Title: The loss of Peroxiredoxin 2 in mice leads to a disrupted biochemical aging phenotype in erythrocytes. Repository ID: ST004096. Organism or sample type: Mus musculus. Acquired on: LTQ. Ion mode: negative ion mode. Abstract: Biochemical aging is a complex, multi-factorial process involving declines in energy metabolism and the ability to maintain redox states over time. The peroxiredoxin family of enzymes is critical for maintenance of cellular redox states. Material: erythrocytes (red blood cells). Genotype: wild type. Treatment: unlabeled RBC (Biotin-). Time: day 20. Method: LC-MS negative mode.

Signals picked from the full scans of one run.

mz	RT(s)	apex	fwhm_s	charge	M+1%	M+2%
300.8	7	1.6e3	11	-	-	-
294.7	10	1.5e3	4	-	-	-
223.0	10	1.6e3	3	-	-	-
316.7	12	1.6e3	5	-	-	-
327.1	20	1.4e3	3	-	-	-
300.9	22	1.7e3	6	-	-	-
222.3	25	1.6e3	3	-	-	-
120.3	27	2.8e3	12	-	-	-
156.4	28	2.4e3	11	-	-	-
228.4	28	1.9e3	4	-	-	-
364.2	29	1.6e3	7	-	-	-
195.0	31	5.5e3	7	-	-	-
222.9	31	2.1e3	14	-	-	-
118.1	31	2.0e3	11	-	-	-
442.8	32	2.5e3	3	-	-	-
590.6	32	1.4e3	2	-	-	-
342.9	33	3.9e3	2	-	-	-
324.8	33	2.6e3	3	-	-	-
796.5	33	2.2e3	2	-	-	-
604.8	33	2.0e3	2	-	-	-
552.9	33	2.0e3	2	-	-	-
573.0	33	2.0e3	2	-	-	-
339.0	33	1.5e4	3	-	-	-
120.4	33	3.0e3	3	-	-	-
450.2	33	2.9e3	3	-	-	-
716.2	33	1.7e3	2	-	-	-
284.8	34	9.5e3	2	-	-	-
432.9	34	4.1e3	2	-	-	-
271.2	34	1.7e3	5	-	-	-
541.0	34	1.7e3	2	-	-	-
167.1	34	1.5e4	3	-	-	-
173.1	34	1.3e4	3	-	-	-
371.0	34	7.9e3	2	-	-	-
352.9	34	5.9e3	2	-	-	-
376.9	34	5.6e3	2	-	-	-
522.2	34	5.1e3	4	-	-	-
422.2	34	1.7e3	4	-	-	-
224.5	34	1.7e3	3	-	-	-
309.1	34	1.6e3	3	-	-	-
340.0	35	1.9e3	4	-	-	-
579.1	35	1.6e3	3	-	-	-
384.1	35	1.4e3	2	-	-	-
169.1	35	8.4e3	8	-	-	-
338.1	35	7.0e3	4	-	-	-
372.9	35	3.9e3	3	-	-	-
524.9	35	3.0e3	2	1	29	-
444.9	35	2.9e3	2	-	-	-
622.4	35	2.9e3	1	-	-	-
436.7	35	2.1e3	2	-	-	-
202.2	35	1.6e3	2	-	-	-
176.5	36	8.3e3	3	-	-	-
460.6	36	7.3e3	1	-	-	-
364.1	36	3.5e3	4	-	-	-
333.9	36	2.7e3	4	-	-	-
349.1	36	2.7e3	3	-	-	-
438.1	36	2.2e3	3	-	-	-
374.4	36	1.5e3	4	-	-	-
544.7	36	1.5e3	3	-	-	-
216.2	36	1.5e3	7	-	-	-
470.5	36	1.4e3	2	-	-	-
103.1	36	1.5e4	3	-	-	-
582.5	36	9.5e3	2	-	-	-
714.6	36	9.4e3	3	-	-	-
562.4	36	7.7e3	3	-	-	-
549.2	36	7.1e3	3	-	-	-
451.7	36	7.0e3	3	-	-	-
646.8	36	7.0e3	3	-	-	-
478.5	36	6.2e3	2	-	-	-
812.5	36	5.1e3	2	1	47	-
402.8	36	4.7e3	3	-	-	-
680.5	36	4.5e3	2	-	-	-
490.7	36	3.6e3	3	-	-	-
558.5	36	2.7e3	3	-	-	-
744.3	36	2.1e3	3	-	-	-
781.8	36	1.8e3	3	-	-	-
442.9	36	1.8e3	2	-	-	-
846.6	36	1.8e3	3	-	-	-
446.9	36	1.8e3	3	-	-	-
822.3	36	1.7e3	1	-	-	-
514.5	36	1.6e3	3	-	-	-
778.4	36	1.4e3	4	-	-	-
230.9	36	1.3e4	4	-	-	-
366.8	36	1.3e4	3	-	-	-
252.5	36	1.2e4	3	-	-	-
464.6	36	9.9e3	2	-	-	-
454.1	36	9.1e3	3	-	-	-
585.9	36	6.4e3	2	-	-	-
846.2	36	3.9e3	3	-	-	-
588.5	36	2.6e3	2	-	-	-
660.7	36	2.4e3	2	-	-	-
584.7	36	1.7e3	2	-	-	-
725.1	36	1.7e3	3	-	-	-
619.6	36	1.6e3	3	-	-	-
631.9	36	1.5e3	2	-	-	-
594.8	36	1.5e3	3	-	-	-
269.0	37	1.5e4	3	1	11	-
603.6	37	1.1e4	2	1	21	-
424.7	37	5.5e3	3	-	-	-
528.7	37	5.3e3	3	-	-	-
549.9	37	4.7e3	3	-	-	-
529.9	37	3.3e3	2	-	-	-
617.7	37	2.3e3	4	-	-	-
284.3	37	2.0e3	3	-	-	-
290.2	37	4.5e3	4	-	-	-
452.8	37	2.9e3	3	-	-	-
683.6	37	2.8e3	3	-	-	-
533.7	37	2.3e3	3	-	-	-
432.0	37	2.2e3	3	-	-	-
699.4	37	1.8e3	2	-	-	-
247.1	37	1.5e3	4	-	-	-
664.6	37	1.4e3	4	-	-	-
904.6	38	8.2e3	2	-	-	-
870.9	38	6.8e3	2	-	-	-
539.7	38	3.4e3	2	-	-	-
808.8	38	3.4e3	2	-	-	-
322.1	38	3.2e3	2	-	-	-
561.0	38	3.2e3	3	-	-	-
519.8	38	2.5e3	3	-	-	-
400.0	38	1.4e3	3	-	-	-
663.6	38	1.4e3	3	-	-	-
296.9	38	1.0e4	2	1	15	-
176.1	38	7.7e3	3	-	-	-
347.2	38	7.2e3	2	1	8	-
614.2	38	5.8e3	2	1	19	-
365.0	38	5.4e3	2	-	-	-
156.1	38	4.6e3	2	-	-	-
442.1	38	4.6e3	3	-	-	-
205.0	38	3.3e3	2	-	-	-
234.0	38	2.6e3	3	-	-	-
348.0	38	2.4e3	2	-	-	-
226.0	38	1.9e3	3	-	-	-
415.0	38	1.6e3	4	-	-	-
824.7	38	1.4e3	3	-	-	-
170.0	39	9.2e3	2	-	-	-
341.8	39	8.5e3	3	-	-	-
389.1	39	5.4e3	3	-	-	-
341.0	39	3.8e3	3	-	-	-
174.2	39	3.2e3	6	-	-	-
427.0	39	2.3e3	4	-	-	-
180.3	39	2.1e3	3	-	-	-
924.3	39	2.1e3	3	-	-	-
367.7	39	1.6e3	3	-	-	-
573.7	39	1.5e3	2	-	-	-
165.1	39	1.2e4	2	-	-	-
131.1	39	8.8e3	5	-	-	-
267.2	39	8.5e3	3	-	-	-
388.9	39	5.0e3	3	-	-	-
299.5	39	5.0e3	3	-	-	-
128.2	39	3.9e3	3	-	-	-
595.2	39	3.4e3	2	-	-	-
492.1	39	3.0e3	2	-	-	-
324.2	39	2.5e3	2	-	-	-
210.0	39	2.3e3	2	-	-	-
307.7	39	2.1e3	3	-	-	-
339.9	39	1.9e3	3	-	-	-
351.3	39	1.6e3	3	-	-	-
148.1	39	1.1e4	3	-	-	-
291.1	39	1.1e4	3	-	-	-
200.0	39	1.1e4	3	-	-	-
331.2	39	8.6e3	2	-	-	-
406.2	39	8.0e3	2	-	-	-
181.1	39	7.8e3	3	-	-	-
332.2	39	4.3e3	1	-	-	-
621.3	39	3.8e3	2	-	-	-
335.1	39	2.5e3	2	-	-	-
167.1	40	9.6e3	3	-	-	-
190.1	40	8.1e3	1	-	-	-
326.9	40	1.3e4	4	-	-	-
153.0	40	8.4e3	2	-	-	-
512.8	41	1.5e4	6	-	-	-
679.3	41	1.5e4	3	-	-	-
147.1	41	1.5e4	6	-	-	-
495.6	41	1.3e4	5	-	-	-
497.4	41	1.3e4	2	-	-	-
242.9	41	9.8e3	2	-	-	-
668.6	41	9.6e3	4	-	-	-
424.1	41	9.5e3	2	-	-	-
747.7	41	9.0e3	4	-	-	-
483.9	41	1.6e4	4	-	-	-
496.7	41	1.6e4	4	-	-	-
780.9	41	1.5e4	4	-	-	-
721.0	41	1.5e4	4	-	-	-
499.8	41	1.5e4	2	-	-	-
734.5	41	1.5e4	5	1	74	-
638.4	41	1.4e4	4	-	-	-
626.3	41	1.4e4	2	-	-	-
583.8	41	1.4e4	5	-	-	-
705.3	41	1.4e4	2	-	-	-
688.4	41	1.3e4	4	-	-	-
929.0	41	1.3e4	3	-	-	-
727.4	41	1.3e4	4	-	-	-
507.2	41	1.3e4	3	-	-	-
746.4	41	1.1e4	1	-	-	-
889.2	41	1.0e4	2	-	-	-
701.9	41	1.0e4	5	-	-	-
890.0	41	1.0e4	3	-	-	-
750.3	41	1.0e4	4	-	-	-
104.1	41	9.6e3	5	-	-	-
948.6	41	9.2e3	4	-	-	-
108.1	41	8.9e3	31	-	-	-
